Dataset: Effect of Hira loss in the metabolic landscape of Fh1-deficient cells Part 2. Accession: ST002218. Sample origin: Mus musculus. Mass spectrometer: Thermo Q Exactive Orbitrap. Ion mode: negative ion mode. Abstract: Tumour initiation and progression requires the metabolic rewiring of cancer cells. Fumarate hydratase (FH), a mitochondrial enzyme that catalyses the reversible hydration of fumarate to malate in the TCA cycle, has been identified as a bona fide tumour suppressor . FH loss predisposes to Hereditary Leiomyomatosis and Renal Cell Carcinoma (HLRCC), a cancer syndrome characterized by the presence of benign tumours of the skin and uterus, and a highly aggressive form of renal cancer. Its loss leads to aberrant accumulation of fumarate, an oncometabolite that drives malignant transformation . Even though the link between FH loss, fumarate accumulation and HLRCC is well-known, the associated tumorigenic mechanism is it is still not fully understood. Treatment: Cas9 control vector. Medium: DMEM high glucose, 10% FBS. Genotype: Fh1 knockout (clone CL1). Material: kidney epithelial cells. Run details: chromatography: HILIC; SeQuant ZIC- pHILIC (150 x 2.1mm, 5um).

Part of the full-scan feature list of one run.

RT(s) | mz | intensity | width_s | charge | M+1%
390 | 140.919 | 4.2e5 | 10 | - | -
390 | 169.850 | 1.3e5 | 28 | - | -
390 | 167.851 | 1.1e5 | 21 | - | -
391 | 87.009 | 4.6e5 | 8 | - | -
391 | 115.059 | 2.9e5 | 11 | - | -
394 | 115.040 | 4.9e5 | 107 | 1 | 7
394 | 295.084 | 2.1e5 | 18 | 1 | 13
396 | 267.963 | 1.1e5 | 23 | - | -
398 | 78.919 | 1.2e6 | 32 | - | -
398 | 85.030 | 5.8e5 | 13 | - | -
399 | 142.917 | 7.1e5 | 25 | - | -
399 | 300.009 | 2.1e5 | 38 | - | -
399 | 269.961 | 9.5e4 | 24 | - | -
402 | 138.020 | 1.0e6 | 205 | - | -
402 | 140.919 | 6.5e5 | 15 | - | -
402 | 292.005 | 2.8e5 | 43 | - | -
402 | 302.007 | 1.9e5 | 38 | - | -
404 | 180.842 | 1.0e5 | 18 | - | -
404 | 123.902 | 1.0e5 | 16 | - | -
404 | 178.844 | 1.0e5 | 18 | - | -
405 | 566.039 | 2.4e5 | 24 | 1 | 35
407 | 290.007 | 2.9e5 | 43 | - | -
407 | 182.825 | 1.3e5 | 27 | - | -
407 | 564.041 | 1.3e5 | 27 | - | -
409 | 73.030 | 8.0e5 | 43 | - | -
409 | 74.991 | 2.0e5 | 80 | - | -
410 | 178.815 | 9.5e4 | 19 | - | -
412 | 85.030 | 5.9e5 | 51 | - | -
412 | 254.882 | 2.3e5 | 25 | - | -
413 | 224.013 | 2.4e5 | 13 | - | -
413 | 252.884 | 1.9e5 | 27 | - | -
413 | 463.128 | 1.6e5 | 37 | - | -
413 | 213.784 | 1.2e5 | 9 | - | -
414 | 461.130 | 1.5e5 | 35 | - | -
415 | 167.837 | 2.6e5 | 33 | - | -
415 | 80.965 | 2.6e5 | 59 | - | -
415 | 484.115 | 2.5e5 | 20 | 1 | 29
415 | 319.049 | 1.8e5 | 19 | - | -
415 | 187.038 | 9.9e4 | 25 | - | -
415 | 373.102 | 8.4e4 | 19 | - | -
